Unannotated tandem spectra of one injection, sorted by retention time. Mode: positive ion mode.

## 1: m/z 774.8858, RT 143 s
203.1030 100
290.1342 14
387.1861 34
397.2023 13
480.2509 18
545.1628 13
588.3840 13
682.3410 25
765.8872 27
774.8776 19

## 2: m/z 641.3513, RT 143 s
171.1114 21
215.1377 100
217.1279 25
311.1765 44
413.2407 39
414.2389 29
430.2257 21
474.5611 18
602.0179 33
641.3513 97

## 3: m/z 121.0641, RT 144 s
91.0566 14
93.0703 9
95.0479 7
102.0123 8
103.0567 19
104.0062 7
105.0453 6
121.0639 100

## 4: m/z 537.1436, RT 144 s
187.0061 19
205.0186 28
223.0277 71
241.0390 100
259.0453 24
343.1222 13
371.0791 66
389.0872 82
390.0921 19
507.2883 15

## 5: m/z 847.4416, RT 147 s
168.0670 13
201.1264 13
204.0852 14
245.1117 16
265.1144 13
314.2032 12
374.1365 13
603.3261 13
622.0324 15
847.4371 100

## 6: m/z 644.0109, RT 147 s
186.0766 7
215.1431 9
364.1803 7
430.2243 5
540.0075 7
592.0521 6
602.0387 12
641.0116 29
641.4982 13
644.0112 100

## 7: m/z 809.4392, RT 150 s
204.0878 17
215.1373 97
229.1242 11
278.1454 12
286.1819 10
367.1978 41
383.2275 34
581.3361 21
582.3220 11
809.4413 100

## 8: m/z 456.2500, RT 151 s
147.0419 41
163.0400 28
206.1182 43
222.1134 41
277.1901 14
293.1893 19
294.2151 29
310.2109 13
311.2182 12
456.2526 100

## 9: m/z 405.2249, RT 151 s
169.0983 22
199.1074 22
201.1209 21
215.1376 100
216.1386 16
229.1177 27
291.1707 8
367.1976 46
368.1954 10
383.2325 9

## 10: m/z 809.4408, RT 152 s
171.1118 18
181.0967 15
199.1076 21
215.1392 87
216.1401 11
367.1970 25
383.2269 23
581.3318 19
595.3149 8
809.4440 100

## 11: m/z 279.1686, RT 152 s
86.0937 12
120.0807 100
121.0842 5
135.0325 6
150.0556 10
216.0659 5
233.1133 5
233.1663 8
245.0052 5
279.1677 40

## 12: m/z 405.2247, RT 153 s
134.0285 8
199.1009 14
201.1215 21
205.0204 8
215.1385 100
216.0328 8
229.1125 20
296.1625 8
367.2017 26
403.1849 13

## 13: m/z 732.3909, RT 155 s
126.0556 21
186.0748 14
530.3374 9
559.3029 10
587.3161 9
631.3406 14
644.3328 9
688.3623 15
730.3978 8
732.3914 100

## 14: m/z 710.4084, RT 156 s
186.0764 10
197.1408 10
245.1460 46
342.1571 12
342.2002 100
538.3332 13
622.0211 17
622.0757 13
622.6620 10
710.4091 90

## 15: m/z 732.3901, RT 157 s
288.1254 10
319.7717 11
404.9977 12
413.2537 10
431.7233 14
526.5365 16
558.2855 13
578.2714 14
652.7041 12
732.3973 100

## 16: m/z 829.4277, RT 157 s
169.0996 20
217.1180 100
218.1232 17
314.1707 73
315.1734 20
318.1680 42
365.2088 28
611.3343 31
612.3378 16
829.4229 22

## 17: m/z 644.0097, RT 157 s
204.0891 11
213.1249 11
319.1139 6
376.9598 6
392.9500 6
492.2236 8
566.3008 6
602.0276 8
641.0060 23
644.0098 100

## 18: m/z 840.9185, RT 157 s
169.0974 22
204.0870 25
213.1263 19
217.1171 34
314.1747 51
337.2242 19
365.2201 30
369.2101 29
393.0791 18
840.9089 100

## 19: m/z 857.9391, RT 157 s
216.1000 13
217.1230 12
274.1396 22
365.2193 12
366.2166 12
371.1928 100
372.1978 24
422.2474 11
519.2999 11
664.3668 24

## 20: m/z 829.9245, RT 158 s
169.0975 24
195.1160 22
217.1197 100
314.1715 93
318.1640 22
365.2169 27
369.2135 18
611.3376 18
622.0239 18
721.3773 22

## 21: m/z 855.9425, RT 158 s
204.0846 14
274.1382 33
314.1761 12
369.2053 10
371.1906 100
372.1894 17
373.1953 10
422.2510 11
664.3562 15
719.8762 12

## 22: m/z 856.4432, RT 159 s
204.0892 13
217.1205 15
274.1436 18
294.1874 10
314.1712 12
365.2210 19
369.2105 13
371.1937 100
372.1916 22
664.3746 11

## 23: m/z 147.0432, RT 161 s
91.0528 15
116.0054 5
118.0660 7
119.0483 40
127.0469 5
129.0510 4
130.0854 7
131.0445 5
142.0280 5
147.0436 100

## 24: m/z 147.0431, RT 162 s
87.0135 4
91.0550 5
100.9989 4
105.0311 6
118.0642 6
119.0291 4
119.0492 20
123.9716 8
130.0466 6
147.0427 100

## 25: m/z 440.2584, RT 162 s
119.0484 3
147.0439 30
148.0481 3
206.1177 28
207.1202 3
223.1426 4
277.1920 8
294.2178 29
295.2202 6
440.2542 100

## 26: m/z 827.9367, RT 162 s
195.1130 8
217.1185 38
218.1202 9
294.1826 6
314.1717 100
315.1728 10
365.2177 17
468.2227 5
607.3354 7
608.3472 8

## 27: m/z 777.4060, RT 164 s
213.1227 100
214.1253 13
217.1173 22
294.1859 12
314.1762 12
365.2200 11
462.2371 10
506.2949 12
510.2937 10
655.3049 10

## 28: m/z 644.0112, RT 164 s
157.0197 4
213.1176 8
247.0916 4
427.2863 5
518.0042 4
582.0066 6
602.0157 11
640.9987 17
641.5028 5
644.0133 100

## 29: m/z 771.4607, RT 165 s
294.1850 29
312.1882 27
314.1759 21
425.2838 16
538.3641 16
545.2933 68
546.2933 24
547.3066 17
622.0391 30
771.4565 100

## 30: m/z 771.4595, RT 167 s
126.0901 10
181.0941 13
199.1024 10
213.1271 10
312.1572 8
426.2396 11
528.2739 8
545.2982 33
546.2854 14
771.4637 100

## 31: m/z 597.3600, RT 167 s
164.9062 12
169.1397 13
183.1487 18
215.1395 100
252.1337 22
383.2287 37
384.2246 12
425.2776 29
586.3015 12
597.3612 52

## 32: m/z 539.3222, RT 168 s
129.0761 13
147.0421 14
171.1467 30
186.9942 12
211.0934 11
277.1929 39
279.1364 12
337.1035 12
393.2951 12
539.3249 100

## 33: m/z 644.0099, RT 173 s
213.1227 4
214.9229 4
215.1383 8
447.9492 6
582.0135 6
602.0204 16
641.0007 11
641.5090 6
642.2409 7
644.0109 100

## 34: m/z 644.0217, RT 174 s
163.0367 29
213.1196 34
215.1372 24
438.1433 36
519.9150 23
526.6169 26
577.9498 27
602.0205 60
639.9644 25
641.0017 100

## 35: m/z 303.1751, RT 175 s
121.0888 12
122.0583 17
124.0779 16
165.0695 10
166.1003 10
174.0913 9
180.1012 100
246.1117 21
293.1075 11
301.1600 16

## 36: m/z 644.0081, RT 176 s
127.0341 4
245.9430 5
248.9809 5
375.0747 5
392.9527 4
602.0342 13
603.0425 7
641.0049 9
641.5072 8
644.0060 100

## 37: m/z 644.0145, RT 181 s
201.1484 5
352.1541 5
400.6602 4
419.0366 5
518.0027 4
602.0251 14
620.2189 4
641.0071 12
641.5220 7
644.0144 100

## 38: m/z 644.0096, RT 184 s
185.1790 8
249.8981 8
266.0440 8
433.0987 8
519.9980 9
558.1219 10
602.0242 24
641.0008 46
641.5033 9
644.0129 100

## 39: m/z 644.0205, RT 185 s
169.1000 9
293.0856 7
314.1772 7
518.0051 7
602.0198 14
603.0167 8
622.0323 10
641.0087 25
641.4955 9
644.0115 100

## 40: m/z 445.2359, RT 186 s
137.0594 63
170.0965 3
179.0690 9
180.1030 4
249.1612 4
250.1434 55
251.1474 9
267.1704 54
268.1736 4
445.2353 100

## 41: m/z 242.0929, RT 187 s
110.0720 11
137.0585 23
156.0910 11
179.0064 21
186.0673 10
207.1323 10
211.0247 10
211.0733 11
224.1616 11
242.0906 100

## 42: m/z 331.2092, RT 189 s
105.0107 4
120.0783 3
149.0581 28
163.0383 11
225.8433 4
289.1356 4
323.1542 4
329.0281 4
329.1585 4
331.2093 100

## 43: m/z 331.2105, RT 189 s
145.1021 2
149.0584 35
154.9996 2
169.0819 2
171.1318 2
255.8059 2
316.1776 2
320.1551 2
329.1931 6
331.2080 100

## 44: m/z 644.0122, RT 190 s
174.0605 7
180.1082 7
183.0568 6
389.1809 7
542.9987 7
602.0376 13
618.3814 7
641.0025 12
642.2765 6
644.0142 100

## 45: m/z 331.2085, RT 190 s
149.0594 42
163.0353 2
178.0873 2
198.9267 2
207.0585 2
221.0598 2
269.0883 2
291.8059 2
329.1876 5
331.2092 100

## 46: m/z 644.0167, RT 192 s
312.9979 4
378.0829 3
524.5959 3
540.0015 5
584.3086 3
602.0189 12
641.0060 8
641.2462 4
641.5167 11
644.0114 100

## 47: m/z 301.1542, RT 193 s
81.0819 5
122.0594 23
124.0769 7
134.0979 6
138.0952 12
180.1022 100
181.1075 10
283.1702 5
299.1456 11
301.1570 52

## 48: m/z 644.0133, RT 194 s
159.0953 7
208.1149 9
226.1562 8
391.0550 9
520.2049 9
602.0211 28
641.0058 31
641.5049 13
642.0106 9
644.0095 100

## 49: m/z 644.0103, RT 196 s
186.9630 7
293.1190 5
318.1537 5
601.9734 5
602.0220 22
641.0054 18
641.3444 6
641.5003 6
642.2682 6
644.0111 100

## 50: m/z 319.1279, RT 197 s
148.0738 20
214.0855 24
228.1028 20
255.1084 21
256.0985 69
284.0906 29
299.1399 72
302.1027 100
303.1056 25
319.1308 82

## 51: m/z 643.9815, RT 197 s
167.0704 24
215.1550 24
241.0965 25
343.1622 25
580.7997 31
582.0123 34
602.0176 100
603.0312 33
641.0078 71
641.5092 38

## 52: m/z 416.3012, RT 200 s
110.0754 11
120.0478 11
121.1029 17
138.0912 12
149.1414 10
291.1424 12
318.1341 10
397.1863 11
414.2903 11
416.3019 100

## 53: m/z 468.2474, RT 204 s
180.1031 17
211.1230 20
212.1282 14
227.1475 15
285.1619 35
343.1624 39
344.1734 100
345.1783 26
466.2337 43
468.2515 60

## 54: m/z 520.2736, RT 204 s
136.0762 14
163.0358 29
180.1039 14
199.1112 12
208.0885 12
335.1923 11
393.2301 13
426.2594 12
435.2778 11
520.2766 100

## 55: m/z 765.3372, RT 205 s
343.1584 9
385.1750 9
501.1844 6
519.1964 100
520.1996 23
521.1960 11
641.2481 6
642.2542 7
763.3235 19
765.3334 48

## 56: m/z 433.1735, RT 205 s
84.0431 6
122.0574 6
144.0715 7
189.0829 6
229.1725 6
303.1719 7
337.7809 6
345.8969 6
405.1725 9
433.1777 100

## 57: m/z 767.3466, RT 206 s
343.1655 6
501.1767 7
519.1971 100
520.1974 35
521.2055 4
641.2546 5
642.2723 4
643.2686 8
765.3315 50
767.3530 38

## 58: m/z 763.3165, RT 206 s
140.0634 4
225.1431 7
251.1200 6
343.1614 13
385.1753 10
519.1942 100
520.1992 18
521.2011 10
641.2595 13
763.3268 9

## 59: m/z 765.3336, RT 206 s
343.1686 14
385.1739 8
386.1806 5
519.1970 100
520.2011 32
521.2036 7
640.2416 5
641.2599 5
763.3279 15
765.3331 51

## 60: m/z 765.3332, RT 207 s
164.0711 4
343.1678 10
344.1702 6
385.1742 8
519.1970 100
520.1978 23
641.2452 4
763.3180 25
765.3383 39

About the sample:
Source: Homo sapiens
Acquired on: impact
Preparation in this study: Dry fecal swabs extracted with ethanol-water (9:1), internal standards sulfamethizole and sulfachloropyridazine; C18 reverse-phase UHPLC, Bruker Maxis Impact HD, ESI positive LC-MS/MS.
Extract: ethanol-water (9:1)
Time: day 18
Clinical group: healthy
Method: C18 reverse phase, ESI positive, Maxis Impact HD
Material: feces
Dataset: Malawi Legume Study
Tags: Stool, metabolomics
MassIVE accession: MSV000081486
